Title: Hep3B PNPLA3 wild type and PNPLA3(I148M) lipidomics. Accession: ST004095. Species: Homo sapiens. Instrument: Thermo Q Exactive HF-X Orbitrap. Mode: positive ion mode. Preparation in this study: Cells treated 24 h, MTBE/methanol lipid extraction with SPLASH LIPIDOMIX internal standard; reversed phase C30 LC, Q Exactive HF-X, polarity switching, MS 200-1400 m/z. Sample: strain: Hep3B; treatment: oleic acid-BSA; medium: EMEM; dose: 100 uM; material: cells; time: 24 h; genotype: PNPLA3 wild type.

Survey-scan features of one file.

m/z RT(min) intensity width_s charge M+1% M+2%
202.1425 11.20 1.3e6 12 - - -
758.5047 11.22 5.0e6 27 - - -
808.6734 11.22 4.7e6 12 - - -
764.7093 11.22 4.4e6 4 - - -
752.4994 11.22 4.2e6 11 - - -
801.9086 11.22 2.4e6 9 - - -
1594.1053 11.22 2.4e6 8 - - -
765.7282 11.22 2.2e6 21 - - -
815.3448 11.22 2.1e6 11 - - -
758.9644 11.22 1.7e6 14 - - -
1603.0781 11.23 4.1e6 8 1 89 49
842.5688 11.23 3.3e6 9 1 61 -
1577.0630 11.23 2.8e6 5 - - -
506.4931 11.23 1.6e6 8 - - -
765.5325 11.23 1.4e6 13 - - -
1548.1013 11.25 6.5e6 6 1 88 -
1456.0371 11.25 3.2e6 6 1 81 -
1630.0977 11.25 2.1e6 6 - - -
524.5033 11.25 1.5e6 5 - - -
1480.0382 11.26 5.1e6 5 1 73 69
781.5549 11.26 4.8e6 20 - - -
1602.0733 11.26 2.1e6 7 - - -
1502.0427 11.26 1.3e6 4 - - -
758.6729 11.28 3.0e6 27 - - -
758.4201 11.28 1.2e6 6 - - -
758.4885 11.29 7.4e6 28 1 44 -
759.6538 11.29 3.6e6 24 - - -
788.5184 11.29 2.6e6 6 - - -
758.6964 11.29 2.0e6 7 - - -
551.5035 11.29 2.0e6 10 - - -
653.5501 11.30 6.2e6 14 - - -
1574.1155 11.30 4.9e6 10 1 82 -
1627.0797 11.30 4.3e6 4 1 91 65
214.4671 11.30 3.4e6 24 - - -
913.5806 11.30 3.0e6 5 1 52 -
1645.1276 11.32 5.4e6 8 1 102 55
1528.0597 11.32 3.1e6 11 1 97 -
758.4655 11.32 2.4e6 29 - - -
1619.1103 11.32 2.2e6 5 1 109 -
760.3727 11.32 2.1e6 10 - - -
1650.0878 11.32 1.9e6 6 - - -
753.4913 11.32 1.8e6 28 - - -
1695.1423 11.32 1.3e6 5 1 115 -
1791.1493 11.33 6.8e6 5 1 106 70
909.5463 11.33 4.8e6 8 1 40 -
778.5379 11.33 4.2e6 14 1 46 -
772.7788 11.33 2.1e6 10 - - -
583.3243 11.33 1.4e6 6 - - -
1723.1082 11.33 1.4e6 4 - - -
773.7932 11.33 9.4e5 7 - - -
341.3050 11.35 2.7e6 6 - - -
1774.1237 11.35 2.4e6 5 1 109 -
858.6001 11.35 1.3e6 10 - - -
1601.1357 11.36 1.2e6 10 - - -
1515.0634 11.38 1.3e6 6 - - -
768.5020 11.38 1.3e6 3 - - -
1672.1438 11.38 1.3e6 9 - - -
859.6048 11.38 1.1e6 6 - - -
1483.0574 11.39 2.6e6 10 - - -
1675.0936 11.39 1.8e6 5 1 90 -
302.7891 11.39 1.2e6 11 - - -
850.5593 11.40 4.5e6 16 - - -
1600.1315 11.40 1.1e6 10 - - -
1554.0701 11.42 4.4e6 6 1 83 57
1558.0860 11.42 3.9e6 6 1 96 69
654.5532 11.42 2.4e6 12 - - -
750.5356 11.42 2.3e6 10 - - -
1671.1441 11.42 1.3e6 5 - - -
1542.1485 11.43 7.0e6 11 1 99 46
1679.1128 11.43 2.2e6 10 1 79 -
802.6066 11.43 1.6e6 20 - - -
302.7937 11.43 9.2e5 8 - - -
1550.1165 11.45 6.3e6 11 1 97 60
784.1859 11.45 8.8e5 14 - - -
851.5623 11.46 2.4e6 14 - - -
1584.1032 11.46 8.3e5 6 - - -
688.5204 11.46 7.3e5 18 - - -
651.5350 11.48 5.4e6 8 1 49 -
791.0486 11.48 3.4e6 9 - - -
1576.1327 11.48 3.0e6 8 1 72 52
1593.1667 11.48 1.8e6 10 - - -
1546.1017 11.48 1.7e6 8 1 75 -
810.5249 11.48 1.6e6 9 - - -
784.6944 11.48 1.6e6 5 - - -
717.6270 11.48 7.9e5 10 - - -
575.5033 11.49 5.8e6 11 1 46 -
1568.1626 11.49 4.9e6 11 1 73 43
778.1976 11.49 2.9e6 10 - - -
1475.0880 11.49 2.1e6 16 - - -
738.5066 11.49 1.9e6 8 1 47 -
1580.0888 11.49 1.7e6 6 1 100 -
1508.0748 11.49 1.7e6 18 1 104 -
1572.1131 11.49 1.6e6 8 1 107 -
738.3850 11.49 1.0e6 12 - - -
1448.0510 11.49 7.4e5 8 - - -
723.5106 11.51 3.5e6 11 1 62 -
816.5524 11.51 2.0e6 9 1 50 -
731.6040 11.51 1.3e6 10 - - -
777.5481 11.51 1.1e6 19 - - -
1505.0642 11.51 8.6e5 8 - - -
1503.1112 11.51 6.9e5 5 - - -
607.3918 11.51 5.5e5 4 - - -
790.5790 11.52 3.7e6 12 - - -
1501.1024 11.52 3.2e6 12 - - -
822.5409 11.52 2.0e6 17 - - -
828.6231 11.52 1.7e6 11 1 45 -
779.1891 11.52 1.5e6 10 - - -
792.0668 11.52 1.5e6 7 - - -
282.2791 11.52 8.7e5 11 - - -
1559.1132 11.52 8.0e5 12 - - -
784.5172 11.54 3.9e6 9 - - -
880.5907 11.54 3.6e6 6 1 48 -
863.5634 11.54 1.7e6 8 - - -
1458.0569 11.54 9.8e5 8 - - -
770.5702 11.55 4.7e6 16 1 53 -
757.5568 11.55 7.6e5 16 - - -
731.5403 11.55 5.8e5 8 - - -
834.5296 11.57 2.5e6 13 1 56 -
797.5298 11.57 1.7e6 11 1 52 -
1502.1072 11.57 1.5e6 17 - - -
1596.1193 11.57 1.4e6 15 1 93 44
1530.0701 11.57 1.3e6 14 - - -
1476.0913 11.57 9.9e5 13 - - -
736.6579 11.57 5.7e5 4 - - -
816.5911 11.58 3.9e6 17 1 57 -
1527.1202 11.58 3.8e6 9 1 38 -
656.5251 11.58 2.2e6 9 1 42 -
1624.0792 11.58 1.4e6 7 1 82 64
1570.0994 11.58 8.6e5 7 - - -
764.5230 11.60 4.7e6 12 1 34 -
1554.0733 11.60 3.9e6 7 - - -
1484.0683 11.60 3.4e6 5 1 105 46
1578.0712 11.60 1.3e6 7 1 61 -
1601.0800 11.60 5.6e5 8 - - -
864.5721 11.61 1.3e6 17 - - -
1510.0758 11.61 9.3e5 10 - - -
1522.0888 11.61 7.7e5 8 - - -
628.5071 11.61 5.4e5 8 - - -
846.6007 11.63 3.1e6 12 1 65 -
1533.0972 11.63 1.1e6 5 - - -
512.4159 11.63 9.7e5 15 - - -
745.6557 11.63 7.3e5 12 - - -
1587.0862 11.63 6.8e5 4 - - -
850.4904 11.63 5.9e5 5 - - -
796.5245 11.64 1.6e6 11 - - -
802.5598 11.64 1.3e6 14 1 66 -
739.5718 11.64 9.5e5 8 - - -
1651.0991 11.64 7.6e5 7 - - -
728.5229 11.66 1.9e6 7 1 44 -
860.5408 11.66 9.2e5 10 1 80 -
1479.1156 11.66 8.6e5 14 - - -
1571.1019 11.66 8.4e5 9 - - -
1505.1339 11.67 1.2e6 17 - - -
654.5546 11.67 8.6e5 5 - - -
818.5676 11.68 9.1e5 4 - - -
690.5423 11.70 1.5e6 11 - - -
1565.1413 11.70 1.1e6 10 - - -
791.5760 11.72 3.1e6 28 - - -
1512.1807 11.72 2.7e6 11 - - -
892.5898 11.72 1.4e6 7 - - -
615.4873 11.72 7.7e5 11 - - -
637.5192 11.72 6.0e5 4 - - -
615.5347 11.73 1.7e6 8 1 40 -
1485.1604 11.73 1.4e6 14 1 106 43
666.6592 11.73 9.8e5 54 - - -
1478.1152 11.73 8.1e5 17 - - -
1538.1994 11.74 3.5e6 13 - - -
1473.1607 11.74 2.2e6 9 1 79 -
302.7919 11.74 8.2e5 13 - - -
1506.2222 11.76 6.7e6 9 1 88 37
777.6032 11.76 3.0e6 14 - - -
759.7023 11.76 2.9e6 12 - - -
1504.1329 11.76 1.4e6 14 - - -
1492.1322 11.76 1.2e6 11 - - -
1561.1898 11.76 1.1e6 12 - - -
1511.1769 11.77 2.7e6 12 - - -
753.7160 11.77 1.9e6 13 - - -
753.7398 11.77 1.3e6 12 - - -
760.7172 11.77 1.2e6 11 - - -
797.6509 11.77 1.2e6 18 - - -
1513.1827 11.77 1.1e6 12 - - -
759.6583 11.77 9.0e5 13 - - -
1559.1717 11.77 8.3e5 4 - - -
753.6935 11.79 5.7e6 14 - - -
1537.1940 11.79 4.1e6 11 - - -
751.5997 11.79 1.9e6 10 - - -
1539.1987 11.79 1.6e6 11 - - -
682.5396 11.79 8.1e5 11 - - -
863.5627 11.79 7.6e5 12 - - -
1506.1299 11.79 5.9e5 8 - - -
826.5595 11.80 5.8e6 13 1 51 -
1499.1762 11.80 4.2e6 11 1 86 46
753.6775 11.80 3.7e6 15 - - -
757.6258 11.80 2.9e6 12 - - -
784.6701 11.80 1.9e6 7 - - -
1530.1458 11.80 1.7e6 11 1 95 -
1493.1337 11.80 1.4e6 12 - - -
881.5959 11.80 1.1e6 11 - - -
1562.1971 11.80 1.1e6 5 - - -
313.3211 11.80 6.1e5 8 - - -
